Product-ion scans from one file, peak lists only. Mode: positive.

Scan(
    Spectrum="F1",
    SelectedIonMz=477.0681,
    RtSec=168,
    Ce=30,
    data=[(124.0076, 3), (142.0178, 8), (160.0283, 8), (167.9972, 2), (186.0077, 9), (204.0181, 4), (209.0600, 77), (212.0006, 3), (214.0214, 36), (227.0706, 100), (230.0113, 2), (232.0318, 56), (245.0812, 8), (250.0423, 5), (253.0499, 47), (255.0292, 2), (271.0604, 11), (276.0216, 7), (281.0618, 3), (294.0319, 2), (297.0394, 19), (299.0739, 6), (343.0617, 3), (345.0430, 2), (387.0537, 6)]
)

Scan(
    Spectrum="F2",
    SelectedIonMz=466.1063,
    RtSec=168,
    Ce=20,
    data=[(71.9369, 6), (197.8805, 4), (202.0397, 6), (220.0280, 9), (238.0396, 9), (265.0591, 14), (332.1022, 100), (333.9402, 6), (334.9383, 7), (337.0637, 13), (342.0273, 6), (350.1125, 17), (376.0929, 7), (391.3430, 6), (398.8313, 6), (444.7830, 6), (466.1059, 30)]
)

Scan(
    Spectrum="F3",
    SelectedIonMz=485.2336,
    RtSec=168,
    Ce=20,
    data=[(242.0589, 4), (254.1112, 100), (286.0486, 3)]
)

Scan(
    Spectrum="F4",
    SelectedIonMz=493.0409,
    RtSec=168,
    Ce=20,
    data=[(53.9445, 4), (68.0495, 4), (95.9889, 3), (126.0556, 4), (157.1295, 4), (162.1151, 3), (188.8570, 3), (189.1182, 3), (201.1238, 13), (204.0869, 5), (225.0325, 100), (229.9939, 15), (243.0430, 38), (248.0048, 8), (250.9084, 2), (257.1135, 7), (269.0232, 10), (274.0053, 4), (274.0924, 4), (279.0367, 2), (279.7738, 4), (290.1721, 4), (312.9616, 3), (315.0470, 15), (359.0369, 4), (400.4883, 4), (403.0265, 7), (462.3798, 4)]
)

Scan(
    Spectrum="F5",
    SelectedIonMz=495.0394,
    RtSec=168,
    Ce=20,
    data=[(142.9884, 4), (160.9983, 4), (201.1231, 2), (213.9835, 8), (214.9914, 6), (225.0323, 16), (226.0350, 3), (227.0336, 3), (228.0406, 14), (229.9937, 3), (231.9939, 100), (243.0431, 7), (250.0040, 19), (253.0120, 2), (269.0220, 3), (271.0225, 23), (272.0304, 9), (275.9836, 35), (276.9917, 14), (289.0328, 3), (293.9942, 6), (315.0452, 2), (361.0359, 12), (362.0449, 3), (365.9979, 16), (439.2054, 3)]
)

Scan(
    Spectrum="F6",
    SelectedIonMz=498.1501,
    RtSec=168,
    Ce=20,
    data=[(130.0906, 3), (152.0320, 62), (171.8018, 3), (208.2265, 2), (229.0385, 9), (233.0702, 3), (233.9900, 7), (242.0460, 100), (292.9928, 5), (409.0358, 14), (438.1185, 3), (470.2102, 3)]
)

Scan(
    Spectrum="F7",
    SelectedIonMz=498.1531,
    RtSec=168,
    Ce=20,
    data=[(105.0008, 2), (106.0893, 2), (114.0660, 4), (152.0320, 70), (170.9640, 3), (178.2244, 8), (179.8197, 2), (229.0381, 6), (233.9895, 4), (234.9879, 3), (235.0071, 4), (242.0459, 100), (254.0087, 3), (257.1125, 3), (260.0444, 4), (277.9995, 5), (278.9968, 42), (279.0959, 4), (279.9912, 4), (292.9936, 2), (355.0821, 4), (366.0974, 3), (408.0419, 6), (408.1097, 5), (409.0358, 19), (438.1190, 8), (439.9940, 3), (467.7244, 3)]
)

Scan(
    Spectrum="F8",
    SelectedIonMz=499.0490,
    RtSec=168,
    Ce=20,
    data=[(121.0325, 3), (152.0319, 8), (153.0353, 3), (180.1391, 2), (181.0102, 2), (222.0796, 2), (235.9864, 4), (242.0462, 11), (243.0496, 6), (253.0709, 2), (277.9990, 3), (278.9977, 8), (279.9953, 13), (281.0022, 4), (292.9921, 4), (298.0028, 6), (319.0217, 10), (355.0300, 5), (365.0485, 5), (370.0072, 10), (409.0358, 100), (418.7451, 2), (442.5340, 2), (444.8278, 2), (445.2421, 2), (499.0500, 36)]
)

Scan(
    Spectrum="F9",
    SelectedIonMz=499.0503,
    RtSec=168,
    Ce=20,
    data=[(56.0098, 2), (74.0868, 3), (105.0305, 3), (149.1604, 3), (152.0318, 7), (167.9226, 3), (178.2309, 3), (242.0461, 8), (243.0488, 3), (278.9974, 4), (279.9937, 5), (283.7631, 3), (285.0015, 3), (292.9918, 3), (319.0218, 10), (324.9908, 3), (355.0296, 6), (365.0490, 4), (370.0080, 9), (404.6717, 2), (409.0362, 100), (409.0682, 3), (477.8504, 2), (499.0498, 33)]
)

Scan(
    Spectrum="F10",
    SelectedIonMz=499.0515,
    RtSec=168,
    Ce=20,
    data=[(121.8340, 2), (152.0321, 8), (178.2272, 4), (212.8829, 2), (242.0466, 5), (243.0496, 4), (265.8525, 2), (278.9986, 4), (279.0953, 3), (279.9951, 5), (281.0028, 4), (289.1841, 2), (292.9914, 2), (298.0049, 3), (302.1313, 2), (319.0219, 10), (355.0303, 4), (365.0476, 5), (370.0078, 10), (373.2918, 2), (409.0360, 100), (436.4701, 3), (499.0501, 34)]
)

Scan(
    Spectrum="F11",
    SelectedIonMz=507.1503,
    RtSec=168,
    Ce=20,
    data=[(77.0070, 1), (78.9404, 2), (80.1126, 1), (84.9174, 1), (111.9336, 2), (157.0153, 1), (206.8033, 1), (235.0964, 19), (235.1556, 1), (243.2628, 1), (264.0268, 2), (288.0257, 2), (299.0997, 4), (352.0387, 2), (352.1503, 9), (386.1313, 2), (387.0214, 1), (390.6911, 1), (420.1194, 2), (482.6973, 1), (489.0210, 1), (507.1512, 100)]
)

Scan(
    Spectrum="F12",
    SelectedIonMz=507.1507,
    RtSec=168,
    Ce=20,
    data=[(77.0279, 1), (87.9305, 2), (127.9134, 2), (132.0744, 1), (161.8015, 2), (165.9377, 2), (178.2249, 6), (246.9175, 2), (285.3167, 2), (285.3351, 2), (299.1006, 7), (314.2854, 2), (352.1497, 4), (440.8784, 2), (446.1346, 2), (454.7983, 2), (483.1611, 3), (507.1516, 100)]
)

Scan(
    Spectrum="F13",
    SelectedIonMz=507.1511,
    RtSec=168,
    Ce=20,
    data=[(123.0790, 2), (178.2253, 3), (182.8599, 1), (299.0997, 4), (333.0245, 1), (350.9505, 2), (352.1505, 3), (389.4261, 2), (404.3347, 1), (405.3296, 1), (420.1201, 3), (462.0154, 1), (489.8434, 1), (491.9026, 1), (492.2601, 1), (507.1513, 100)]
)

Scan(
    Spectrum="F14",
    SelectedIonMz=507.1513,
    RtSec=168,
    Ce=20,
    data=[(51.9696, 1), (120.9169, 1), (122.0716, 1), (123.0791, 4), (133.8241, 1), (141.1269, 1), (155.1207, 1), (235.0966, 3), (236.8986, 2), (263.1292, 1), (264.0270, 3), (288.0257, 3), (299.0282, 2), (299.0994, 5), (333.0226, 2), (340.7170, 1), (352.1496, 2), (354.1585, 2), (358.0854, 1), (377.0115, 2), (385.1862, 2), (414.9770, 2), (420.1193, 3), (459.8658, 2), (502.0457, 2), (507.1513, 100)]
)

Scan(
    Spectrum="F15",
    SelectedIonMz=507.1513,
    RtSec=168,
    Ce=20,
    data=[(70.9981, 2), (71.0513, 2), (116.0766, 2), (123.0791, 3), (143.9159, 2), (161.1943, 2), (192.0505, 2), (196.9402, 2), (198.0640, 2), (203.2428, 1), (235.0965, 14), (264.0273, 3), (288.0242, 2), (299.0999, 5), (320.7721, 2), (325.0375, 2), (333.0241, 2), (352.1496, 4), (358.6972, 2), (364.6836, 2), (387.2131, 2), (403.9925, 2), (420.1184, 3), (507.1513, 100)]
)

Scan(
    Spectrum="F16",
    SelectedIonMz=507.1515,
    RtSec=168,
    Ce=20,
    data=[(104.0769, 1), (115.9469, 3), (123.0787, 2), (125.0700, 2), (161.8164, 3), (199.8235, 2), (227.8214, 2), (256.7640, 2), (273.9200, 3), (284.1797, 2), (299.0995, 4), (333.0217, 3), (420.1193, 3), (436.8250, 3), (456.1302, 2), (507.1506, 100)]
)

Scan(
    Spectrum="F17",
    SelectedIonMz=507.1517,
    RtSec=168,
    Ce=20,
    data=[(105.1124, 1), (142.1818, 2), (153.1458, 1), (196.0553, 2), (199.2314, 2), (276.1069, 2), (288.0261, 2), (294.9576, 2), (299.0999, 7), (391.6800, 2), (420.1196, 2), (446.1363, 3), (475.2352, 2), (507.1517, 100)]
)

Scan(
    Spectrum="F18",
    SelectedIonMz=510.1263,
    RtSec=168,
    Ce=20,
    data=[(55.0852, 4), (73.0976, 3), (139.8773, 3), (143.0982, 3), (146.8865, 3), (152.0320, 59), (152.1149, 3), (159.0281, 16), (221.1004, 3), (230.0351, 3), (233.1123, 3), (242.0461, 85), (257.7277, 3), (264.0269, 3), (291.0703, 100), (306.7066, 3), (322.3987, 3), (344.1508, 3), (376.0473, 3), (376.1260, 3), (378.0732, 4), (420.1176, 7), (437.2247, 3), (460.7078, 3), (465.2137, 4), (475.5380, 3), (483.9210, 3), (503.7546, 3)]
)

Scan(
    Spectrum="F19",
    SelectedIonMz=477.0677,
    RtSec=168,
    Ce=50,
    data=[(56.9649, 5), (112.0507, 3), (116.0020, 3), (124.0071, 9), (128.9683, 5), (134.0125, 3), (142.0177, 96), (146.9788, 27), (160.0282, 100), (164.9894, 18), (178.0387, 9), (186.0074, 12), (204.0181, 5), (209.0599, 13), (214.0212, 24), (227.0704, 16), (232.0316, 13)]
)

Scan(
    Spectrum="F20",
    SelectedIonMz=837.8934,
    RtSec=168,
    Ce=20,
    data=[(56.0481, 4), (60.0795, 4), (62.0588, 2), (74.0590, 88), (184.0593, 9), (185.0625, 5), (187.0567, 12), (311.0358, 7), (312.0399, 3), (384.9669, 3), (413.9703, 6), (430.9717, 7), (531.8976, 17), (541.8825, 10), (558.8850, 100), (559.8862, 8), (631.9406, 3), (686.7957, 10), (759.8514, 3)]
)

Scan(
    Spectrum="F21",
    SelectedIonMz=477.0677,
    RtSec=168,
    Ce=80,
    data=[(56.9649, 75), (87.9291, 20), (97.9915, 17), (112.0507, 3), (115.0068, 16), (116.0020, 26), (124.0071, 9), (128.9680, 5), (131.9744, 4), (133.0173, 12), (134.0126, 20), (142.0177, 97), (146.9788, 31), (157.9900, 2), (160.0282, 100), (164.9894, 22), (178.0388, 8)]
)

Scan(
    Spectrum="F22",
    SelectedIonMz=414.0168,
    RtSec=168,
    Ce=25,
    data=[(69.9721, 3), (74.0316, 5), (142.0179, 21), (145.0501, 6), (145.1789, 3), (160.0284, 26), (186.9921, 10), (205.0532, 18), (211.9242, 4), (214.0216, 84), (222.0798, 15), (230.9813, 8), (232.0320, 100), (238.1077, 16), (250.0427, 7), (254.0339, 16), (280.0135, 20), (298.0242, 19), (324.0346, 7), (353.2644, 5), (357.7660, 5)]
)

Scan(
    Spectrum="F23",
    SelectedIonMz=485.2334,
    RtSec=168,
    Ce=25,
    data=[(130.0498, 2), (240.0979, 2), (242.0589, 9), (254.1112, 100), (264.0272, 2), (286.0476, 3)]
)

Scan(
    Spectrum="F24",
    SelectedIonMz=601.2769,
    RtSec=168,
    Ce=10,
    data=[(57.9619, 2), (59.0816, 3), (66.0397, 2), (100.0660, 2), (108.9048, 4), (112.0959, 4), (138.0150, 3), (138.8831, 3), (150.9707, 4), (165.2000, 3), (189.8015, 2), (226.8029, 2), (249.1955, 3), (282.9774, 3), (291.8091, 3), (302.9667, 4), (350.2112, 2), (410.1683, 3), (480.1094, 3), (554.4603, 4), (556.9693, 3), (601.2762, 100)]
)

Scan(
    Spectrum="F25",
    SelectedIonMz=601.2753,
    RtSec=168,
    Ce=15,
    data=[(50.9421, 1), (79.0742, 2), (86.9251, 2), (127.1425, 2), (139.8408, 2), (208.9582, 2), (307.6838, 1), (333.0294, 2), (601.2750, 100)]
)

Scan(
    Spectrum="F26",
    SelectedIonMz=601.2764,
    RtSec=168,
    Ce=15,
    data=[(71.0905, 1), (90.9066, 3), (123.8781, 3), (133.0065, 2), (139.0674, 2), (143.0789, 3), (182.9142, 1), (242.0457, 3), (317.1894, 2), (321.3951, 3), (501.5793, 2), (552.2379, 3), (601.2751, 100)]
)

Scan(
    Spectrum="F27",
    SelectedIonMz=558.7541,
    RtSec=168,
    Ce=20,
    data=[(95.9003, 4), (154.1826, 3), (168.9867, 3), (178.2253, 15), (189.0870, 11), (291.0699, 11), (342.3686, 5), (372.1454, 5), (389.8078, 5), (501.2402, 8), (513.0549, 5), (558.7554, 100)]
)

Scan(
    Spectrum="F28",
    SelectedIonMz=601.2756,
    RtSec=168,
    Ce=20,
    data=[(51.9382, 2), (73.0093, 1), (84.0806, 2), (129.1018, 5), (133.8413, 1), (152.0312, 2), (178.2266, 4), (212.1723, 1), (242.0451, 2), (367.2934, 2), (381.2985, 2), (429.9529, 1), (435.2101, 2), (497.3257, 2), (508.2433, 4), (508.7451, 2), (512.0579, 1), (541.8630, 2), (592.2709, 3), (592.7647, 2), (601.2745, 100)]
)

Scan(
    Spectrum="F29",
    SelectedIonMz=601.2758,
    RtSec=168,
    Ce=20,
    data=[(68.0531, 5), (85.9524, 2), (91.0968, 4), (115.0626, 3), (118.9000, 3), (129.1023, 6), (132.8717, 3), (178.2248, 9), (227.2466, 3), (275.0122, 5), (295.0494, 5), (310.3113, 4), (339.8054, 5), (342.2991, 5), (355.9370, 3), (456.0182, 5), (482.7897, 5), (508.2467, 5), (522.6188, 5), (534.7604, 5), (551.2298, 5), (582.3972, 5), (596.5284, 5), (599.2552, 5), (601.2761, 100)]
)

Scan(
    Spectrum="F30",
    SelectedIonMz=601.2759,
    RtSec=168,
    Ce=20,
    data=[(58.9075, 2), (64.8991, 2), (96.8841, 1), (129.1021, 7), (143.0017, 1), (152.0316, 4), (238.8243, 2), (242.0453, 3), (264.0287, 3), (347.7017, 2), (352.7854, 2), (370.7829, 2), (381.1189, 2), (410.4473, 2), (410.9961, 1), (465.2076, 1), (601.2762, 100)]
)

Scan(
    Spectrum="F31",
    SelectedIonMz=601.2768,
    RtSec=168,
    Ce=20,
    data=[(53.8960, 3), (73.0649, 4), (90.9258, 5), (147.1266, 5), (149.1931, 3), (154.0223, 4), (238.8049, 4), (251.8945, 5), (257.1172, 2), (279.0945, 4), (415.0865, 4), (462.9312, 4), (469.9199, 5), (508.2451, 6), (511.2258, 5), (592.2716, 5), (601.2768, 100)]
)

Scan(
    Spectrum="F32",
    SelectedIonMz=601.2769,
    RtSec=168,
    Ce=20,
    data=[(97.0599, 4), (128.9616, 4), (129.1023, 6), (140.9107, 4), (152.0323, 4), (196.1105, 4), (200.1642, 4), (218.7654, 2), (242.0463, 6), (264.0885, 4), (293.1347, 5), (404.4749, 4), (434.1920, 3), (455.9794, 4), (567.4475, 4), (601.2769, 100)]
)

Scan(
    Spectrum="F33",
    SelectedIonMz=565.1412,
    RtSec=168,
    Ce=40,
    data=[(54.0307, 3), (70.9417, 3), (99.0555, 5), (109.0280, 3), (134.8704, 4), (142.0865, 7), (147.0222, 18), (151.9836, 29), (159.0587, 10), (184.0966, 26), (217.8842, 6), (259.1106, 14), (261.1260, 7), (278.0626, 14), (291.1747, 5), (293.0987, 20), (324.3781, 5), (352.6894, 5), (380.1309, 100), (452.0556, 5), (552.8809, 6)]
)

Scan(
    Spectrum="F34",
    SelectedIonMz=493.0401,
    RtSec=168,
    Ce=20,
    data=[(201.1236, 3), (225.0324, 100), (229.9935, 16), (243.0429, 51), (248.0042, 13), (269.0223, 13), (297.0358, 3), (315.0463, 17), (359.0360, 4), (403.0258, 5)]
)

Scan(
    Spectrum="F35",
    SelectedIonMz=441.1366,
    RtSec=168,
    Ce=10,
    data=[(117.0851, 2), (222.0797, 1), (441.1362, 100)]
)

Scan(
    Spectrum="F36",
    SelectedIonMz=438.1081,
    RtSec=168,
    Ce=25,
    data=[(114.0663, 100), (438.1096, 5)]
)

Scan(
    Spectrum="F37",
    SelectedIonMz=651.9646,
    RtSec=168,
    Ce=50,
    data=[(74.0592, 23), (144.0437, 5), (160.0387, 17), (170.0231, 8), (172.0387, 5), (187.0496, 7), (188.0337, 13), (206.0442, 77), (207.0473, 5), (243.0759, 35), (261.0865, 100), (262.0901, 9), (270.9122, 6), (270.9485, 6), (271.9198, 8), (279.0970, 34), (288.0737, 5), (296.9148, 34), (299.9149, 6), (312.9465, 15), (313.9541, 33), (314.9237, 10), (315.9098, 28), (331.9411, 5), (370.9521, 9), (388.9629, 8), (414.9782, 5), (415.9861, 11)]
)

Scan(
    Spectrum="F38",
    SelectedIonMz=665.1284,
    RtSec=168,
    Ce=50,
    data=[(124.0358, 8), (142.0340, 15), (144.0496, 5), (152.0311, 54), (160.0447, 4), (169.0097, 4), (170.0417, 50), (170.0653, 7), (172.0446, 7), (182.0655, 18), (186.0063, 4), (196.0449, 11), (200.0761, 10), (204.0171, 7), (210.0602, 6), (212.0226, 4), (214.0557, 15), (215.0155, 100), (216.0187, 4), (228.0713, 5), (236.0399, 8), (238.0553, 12), (240.0476, 5), (254.0499, 13), (256.0659, 6), (282.0453, 4), (284.0369, 4), (344.0594, 11)]
)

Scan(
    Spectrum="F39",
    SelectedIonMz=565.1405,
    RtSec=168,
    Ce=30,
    data=[(62.0639, 2), (70.0502, 2), (89.8821, 3), (205.0527, 3), (231.1858, 2), (259.1113, 4), (287.1678, 3), (293.0985, 3), (339.6560, 2), (380.1025, 4), (380.1310, 100), (380.1599, 4), (429.9111, 2), (434.2852, 3), (460.3271, 2), (469.9891, 2), (494.7209, 2)]
)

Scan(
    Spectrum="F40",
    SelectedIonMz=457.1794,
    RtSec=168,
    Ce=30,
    data=[(70.0652, 14), (86.0599, 4), (114.0661, 4), (132.8606, 3), (170.0427, 4), (178.2259, 5), (180.1131, 3), (184.8542, 3), (184.9500, 3), (189.0875, 4), (194.0792, 16), (210.0439, 4), (214.0204, 4), (222.0736, 100), (228.0543, 12), (233.8599, 3), (240.0842, 68), (244.0754, 4), (268.0932, 6), (299.0846, 5), (300.0878, 8), (304.0742, 4), (328.0822, 7), (358.8174, 3), (374.9977, 3), (386.4708, 3), (404.3520, 3), (422.7148, 3)]
)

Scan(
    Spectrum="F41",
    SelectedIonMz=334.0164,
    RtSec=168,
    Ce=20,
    data=[(68.0496, 4), (134.9839, 2), (157.0062, 18), (157.9902, 11), (161.9674, 9), (162.9514, 18), (175.0168, 35), (177.9899, 3), (182.9854, 19), (187.1081, 4), (189.0873, 3), (200.0120, 100), (200.9959, 9), (204.9733, 11), (205.0161, 7), (217.0823, 2), (218.0226, 71), (222.9838, 3), (229.9937, 7), (274.1653, 2), (291.9744, 3), (293.0554, 2)]
)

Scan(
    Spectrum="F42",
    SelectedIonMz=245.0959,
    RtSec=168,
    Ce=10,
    data=[(214.0533, 1), (227.0847, 1), (245.0960, 100)]
)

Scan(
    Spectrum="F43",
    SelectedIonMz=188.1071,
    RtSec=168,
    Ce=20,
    data=[(84.9598, 1), (88.0218, 1), (106.0865, 2), (142.1229, 1), (170.0815, 1), (188.1073, 100)]
)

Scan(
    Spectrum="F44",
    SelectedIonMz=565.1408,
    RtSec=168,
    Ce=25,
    data=[(380.1313, 100)]
)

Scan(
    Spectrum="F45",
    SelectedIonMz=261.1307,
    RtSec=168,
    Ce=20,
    data=[(261.1311, 100)]
)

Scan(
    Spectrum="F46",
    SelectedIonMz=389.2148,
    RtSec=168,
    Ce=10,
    data=[(221.1286, 1), (389.2148, 100)]
)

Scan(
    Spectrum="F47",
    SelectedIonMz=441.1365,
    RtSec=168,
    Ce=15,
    data=[(117.0852, 4), (229.0708, 3), (441.1362, 100)]
)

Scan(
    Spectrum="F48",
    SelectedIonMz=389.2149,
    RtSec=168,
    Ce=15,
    data=[(114.0663, 1), (173.0920, 1), (221.1286, 1), (274.1877, 2), (290.1462, 2), (372.1885, 1), (389.2148, 100)]
)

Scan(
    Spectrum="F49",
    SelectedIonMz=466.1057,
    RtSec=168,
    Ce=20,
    data=[(184.0282, 3), (220.0282, 7), (226.0385, 2), (238.0388, 8), (247.0489, 3), (256.0494, 3), (265.0597, 17), (268.0495, 2), (283.0701, 5), (286.0598, 5), (332.1018, 100), (337.0630, 13), (350.1126, 19), (376.0917, 6), (466.1057, 26)]
)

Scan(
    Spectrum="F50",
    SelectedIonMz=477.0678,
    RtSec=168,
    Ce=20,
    data=[(209.0601, 33), (214.0214, 11), (221.0648, 2), (227.0706, 54), (232.0318, 24), (245.0811, 6), (250.0423, 3), (253.0499, 40), (271.0604, 14), (276.0217, 9), (281.0634, 12), (294.0323, 5), (297.0396, 22), (299.0740, 55), (315.0503, 3), (317.0847, 3), (343.0636, 43), (345.0432, 6), (361.0746, 9), (387.0537, 100), (477.0677, 24)]
)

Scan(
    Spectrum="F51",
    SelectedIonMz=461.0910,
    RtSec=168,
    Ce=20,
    data=[(152.0321, 31), (198.0439, 4), (242.0338, 24), (242.0464, 23), (260.0445, 56), (265.0866, 2), (267.0659, 4), (278.0549, 4), (283.0968, 3), (311.0557, 6), (327.0868, 57), (329.0662, 4), (341.0665, 5), (371.0767, 100), (401.0675, 2), (461.0905, 39)]
)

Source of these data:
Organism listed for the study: Homo sapiens
Study: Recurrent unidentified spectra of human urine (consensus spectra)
